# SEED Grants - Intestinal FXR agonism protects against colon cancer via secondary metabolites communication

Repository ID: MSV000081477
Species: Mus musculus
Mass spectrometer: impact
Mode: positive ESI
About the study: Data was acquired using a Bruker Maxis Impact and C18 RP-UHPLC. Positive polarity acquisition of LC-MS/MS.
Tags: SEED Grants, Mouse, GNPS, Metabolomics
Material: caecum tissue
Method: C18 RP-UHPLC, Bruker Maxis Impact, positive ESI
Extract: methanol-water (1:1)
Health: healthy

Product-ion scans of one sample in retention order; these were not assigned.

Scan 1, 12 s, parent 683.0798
peak,mass,Abundance (%)
1,622.030,100
2,623.029,16
3,540.003,10

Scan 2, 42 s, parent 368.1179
peak,mass,Abundance (%)
1,252.072,100
2,162.077,55
3,188.057,46
4,234.063,39
5,136.061,35
6,192.051,33
7,206.068,14
8,322.163,12
9,189.060,12
10,120.084,9

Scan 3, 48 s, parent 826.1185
peak,mass,Abundance (%)
1,622.029,100
2,188.070,33
3,623.030,15
4,205.097,9

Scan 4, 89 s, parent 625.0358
peak,mass,Abundance (%)
1,622.029,100
2,623.032,32
3,540.007,16
4,477.988,7
5,558.016,5
6,393.970,4
7,475.994,4
8,541.009,3

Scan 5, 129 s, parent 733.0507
peak,mass,Abundance (%)
1,622.028,100
2,377.018,39
3,644.013,30
4,602.036,21
5,113.075,14
6,597.520,13
7,161.020,12
8,596.143,12
9,479.341,11
10,585.975,11

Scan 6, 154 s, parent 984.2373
peak,mass,Abundance (%)
1,644.010,100
2,363.215,51
3,645.010,17
4,364.212,11
5,637.052,6
6,760.362,6
7,922.003,6
8,655.076,5
9,731.158,5
10,677.632,5

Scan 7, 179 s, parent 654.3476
peak,mass,Abundance (%)
1,415.218,100
2,212.140,40
3,284.125,34
4,416.227,25
5,155.079,16
6,240.131,13
7,261.142,10
8,213.144,9
9,397.205,9
10,463.171,9

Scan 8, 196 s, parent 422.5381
peak,mass,Abundance (%)
1,211.143,100
2,183.148,44
3,146.098,43
4,205.097,38
5,233.132,37
6,169.135,30
7,208.063,28
8,197.130,27
9,110.071,24
10,207.112,24

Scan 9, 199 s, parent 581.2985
peak,mass,Abundance (%)
1,385.219,100
2,120.081,90
3,265.155,20
4,386.220,17
5,313.235,14
6,225.172,12
7,187.073,10
8,283.160,10
9,368.188,10
10,121.084,10

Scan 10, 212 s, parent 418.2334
peak,mass,Abundance (%)
1,294.156,100
2,193.098,48
3,249.161,39
4,293.148,27
5,295.160,22
6,205.096,18
7,418.234,16
8,247.144,16
9,276.205,14
10,175.084,12

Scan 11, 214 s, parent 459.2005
peak,mass,Abundance (%)
1,166.086,100
2,274.093,42
3,185.105,17
4,167.091,10
5,209.169,6
6,122.094,5
7,213.164,5
8,213.102,5
9,169.097,5
10,197.126,5

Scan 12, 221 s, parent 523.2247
peak,mass,Abundance (%)
1,407.327,100
2,263.137,33
3,130.086,17
4,408.329,16
5,147.114,10
6,129.110,9
7,185.091,8
8,480.308,7
9,409.343,7
10,166.095,6

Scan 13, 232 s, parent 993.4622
peak,mass,Abundance (%)
1,473.225,100
2,227.103,33
3,474.226,29
4,797.409,28
5,215.139,27
6,500.271,27
7,993.464,26
8,356.143,23
9,387.186,20
10,247.131,17

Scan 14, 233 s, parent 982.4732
peak,mass,Abundance (%)
1,473.224,100
2,356.147,49
3,227.101,40
4,797.406,30
5,298.138,19
6,798.409,18
7,676.309,18
8,500.273,18
9,215.139,16
10,357.150,15

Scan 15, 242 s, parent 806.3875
peak,mass,Abundance (%)
1,245.078,100
2,344.145,85
3,773.346,73
4,219.149,55
5,773.841,47
6,187.143,33
7,215.137,29
8,361.191,25
9,217.082,25
10,298.139,21

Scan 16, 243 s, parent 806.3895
peak,mass,Abundance (%)
1,245.076,100
2,773.340,64
3,344.142,64
4,187.145,56
5,227.066,52
6,773.841,52
7,219.151,49
8,215.139,36
9,120.081,27
10,439.216,26

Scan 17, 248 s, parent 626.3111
peak,mass,Abundance (%)
1,623.033,100
2,624.032,37
3,541.010,13
4,528.337,12
5,156.077,9
6,510.330,9
7,546.350,7
8,622.028,7
9,559.025,7
10,529.341,5

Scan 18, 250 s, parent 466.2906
peak,mass,Abundance (%)
1,466.291,100
2,420.284,48
3,110.072,19
4,156.075,14
5,421.285,11
6,422.296,6
7,402.273,4
8,293.212,2
9,147.114,2
10,111.076,2

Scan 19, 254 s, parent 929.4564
peak,mass,Abundance (%)
1,261.160,100
2,136.075,78
3,618.250,55
4,245.185,52
5,213.090,48
6,374.241,44
7,233.165,42
8,327.128,38
9,862.428,32
10,292.128,31

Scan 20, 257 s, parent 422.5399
peak,mass,Abundance (%)
1,296.259,100
2,167.024,92
3,173.129,92
4,197.133,82
5,169.098,76
6,140.064,74
7,147.123,74
8,248.985,74
9,207.138,74
10,351.226,74

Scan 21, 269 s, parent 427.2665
peak,mass,Abundance (%)
1,427.266,100
2,425.247,8
3,159.116,6
4,256.149,6
5,353.244,5
6,133.103,5
7,171.120,5
8,384.823,5
9,213.163,4
10,163.062,4

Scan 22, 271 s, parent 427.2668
peak,mass,Abundance (%)
1,427.267,100
2,130.068,10
3,105.118,8
4,394.221,8
5,355.255,6
6,270.095,6
7,327.208,6
8,201.124,6
9,163.145,5
10,234.154,5

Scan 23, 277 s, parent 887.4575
peak,mass,Abundance (%)
1,159.089,100
2,228.133,79
3,200.140,51
4,316.132,46
5,270.114,46
6,341.216,38
7,329.181,32
8,299.103,30
9,130.066,28
10,492.214,27

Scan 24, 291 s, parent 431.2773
peak,mass,Abundance (%)
1,431.274,100
2,246.154,13
3,199.147,13
4,227.187,12
5,105.066,11
6,269.190,11
7,135.079,11
8,355.262,11
9,429.256,10
10,302.161,9

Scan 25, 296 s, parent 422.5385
peak,mass,Abundance (%)
1,371.258,100
2,353.249,64
3,167.023,62
4,131.004,42
5,211.147,35
6,193.124,33
7,149.012,32
8,159.114,29
9,112.076,29
10,372.264,29

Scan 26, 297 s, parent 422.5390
peak,mass,Abundance (%)
1,159.116,100
2,335.235,83
3,353.251,71
4,343.265,70
5,371.256,68
6,149.134,52
7,195.137,49
8,119.084,48
9,219.139,48
10,179.102,47

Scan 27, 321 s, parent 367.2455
peak,mass,Abundance (%)
1,367.244,100
2,91.055,13
3,137.011,9
4,202.097,9
5,218.036,8
6,221.033,8
7,365.239,8
8,316.933,7
9,273.039,7
10,159.071,7

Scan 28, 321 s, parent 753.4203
peak,mass,Abundance (%)
1,409.161,100
2,367.245,75
3,368.247,18
4,410.165,18
5,409.259,7
6,622.017,6
7,622.045,6
8,411.173,5
9,110.070,5
10,365.229,5

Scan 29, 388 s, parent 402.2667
peak,mass,Abundance (%)
1,296.296,100
2,297.296,70
3,338.267,42
4,292.263,20
5,298.301,14
6,149.025,13
7,339.274,9
8,265.241,6
9,95.088,6
10,375.961,5

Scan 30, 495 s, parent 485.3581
peak,mass,Abundance (%)
1,485.362,100
2,187.004,11
3,244.975,8
4,176.091,8
5,225.068,8
6,467.869,8
7,185.050,7
8,199.036,7
9,371.256,7
10,173.986,7

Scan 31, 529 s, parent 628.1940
peak,mass,Abundance (%)
1,355.070,100
2,299.064,81
3,223.065,49
4,285.009,40
5,359.029,40
6,356.069,34
7,225.041,28
8,266.995,23
9,167.053,23
10,341.017,21

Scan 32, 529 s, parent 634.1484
peak,mass,Abundance (%)
1,634.153,100
2,225.061,26
3,631.481,16
4,215.094,15
5,301.083,15
6,300.061,15
7,345.029,14
8,219.905,14
9,356.087,14
10,382.271,13

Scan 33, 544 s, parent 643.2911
peak,mass,Abundance (%)
1,643.291,100
2,511.196,5
3,119.086,4
4,640.560,3
5,361.159,3
6,300.017,3
7,430.741,3
8,281.124,3
9,120.079,2
10,200.976,2

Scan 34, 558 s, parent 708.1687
peak,mass,Abundance (%)
1,708.170,100
2,225.038,10
3,223.062,9
4,299.077,9
5,184.076,9
6,360.037,7
7,360.065,7
8,355.253,6
9,359.042,6
10,269.986,6

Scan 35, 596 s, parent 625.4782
peak,mass,Abundance (%)
1,622.029,100
2,623.032,51
3,540.004,11
4,477.991,6
5,625.479,6
6,558.018,6
7,393.969,5
8,541.011,4
9,455.990,3
10,415.979,3

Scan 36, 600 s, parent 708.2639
peak,mass,Abundance (%)
1,667.238,100
2,668.239,44
3,669.239,44
4,651.197,14
5,708.260,10
6,670.231,9
7,685.250,7
8,667.728,6
9,333.068,6
10,653.210,4

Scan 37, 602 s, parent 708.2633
peak,mass,Abundance (%)
1,667.237,100
2,669.232,77
3,668.239,47
4,651.206,17
5,670.243,12
6,433.123,9
7,685.243,8
8,653.205,7
9,667.730,6
10,652.210,6

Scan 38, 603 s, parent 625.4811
peak,mass,Abundance (%)
1,622.029,100
2,623.030,51
3,540.009,17
4,625.478,11
5,541.004,9
6,558.018,9
7,413.979,7
8,477.996,6
9,475.996,4
10,478.990,4

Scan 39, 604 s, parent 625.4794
peak,mass,Abundance (%)
1,622.031,100
2,623.031,50
3,540.005,17
4,625.479,10
5,541.005,6
6,393.973,5
7,558.020,4
8,413.974,4
9,331.952,4
10,475.996,4

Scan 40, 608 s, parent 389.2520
peak,mass,Abundance (%)
1,389.254,100
2,387.235,19
3,184.890,10
4,174.100,8
5,105.095,7
6,185.889,6
7,254.066,6
8,217.116,5
9,387.148,5
10,133.927,5

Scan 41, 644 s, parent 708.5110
peak,mass,Abundance (%)
1,607.389,100
2,551.329,100
3,495.264,85
4,663.453,49
5,608.393,47
6,664.458,33
7,552.331,31
8,496.272,25
9,439.203,13
10,665.462,8

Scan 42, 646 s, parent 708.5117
peak,mass,Abundance (%)
1,495.267,100
2,551.327,83
3,607.391,75
4,663.453,66
5,496.268,34
6,608.394,27
7,552.331,25
8,664.464,17
9,439.202,15
10,440.207,9

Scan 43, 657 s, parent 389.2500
peak,mass,Abundance (%)
1,389.251,100
2,387.234,25
3,387.273,16
4,320.073,7
5,331.213,7
6,196.009,6
7,161.034,5

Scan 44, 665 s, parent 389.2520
peak,mass,Abundance (%)
1,389.250,100
2,387.235,16
3,387.274,10
4,387.208,6
5,156.017,5
6,164.086,4
7,227.980,4
8,301.034,4

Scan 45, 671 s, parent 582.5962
peak,mass,Abundance (%)
1,282.278,100
2,299.303,36
3,283.285,34
4,281.295,16
5,537.529,9
6,300.312,7
7,80.948,6
8,196.871,6
9,201.023,5
10,342.057,5

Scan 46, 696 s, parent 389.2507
peak,mass,Abundance (%)
1,389.252,100
2,387.235,15
3,107.967,12
4,162.051,12
5,176.064,7
6,387.288,6
7,255.161,5
8,387.116,5
9,223.051,5
10,234.031,4

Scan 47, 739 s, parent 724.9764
peak,mass,Abundance (%)
1,701.959,100
2,703.957,43
3,683.952,21
4,711.956,17
5,702.963,13
6,681.957,10
7,602.024,10
8,582.015,9
9,685.957,6
10,724.971,5

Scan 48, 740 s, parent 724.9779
peak,mass,Abundance (%)
1,701.961,100
2,703.959,47
3,683.953,29
4,711.958,16
5,702.958,14
6,681.959,11
7,582.013,10
8,602.024,10
9,685.948,9
10,713.953,8

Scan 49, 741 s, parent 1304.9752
peak,mass,Abundance (%)
1,701.962,100
2,703.962,43
3,683.949,21
4,1304.974,19
5,702.962,14
6,711.956,13
7,685.955,8
8,713.965,4
9,704.960,4
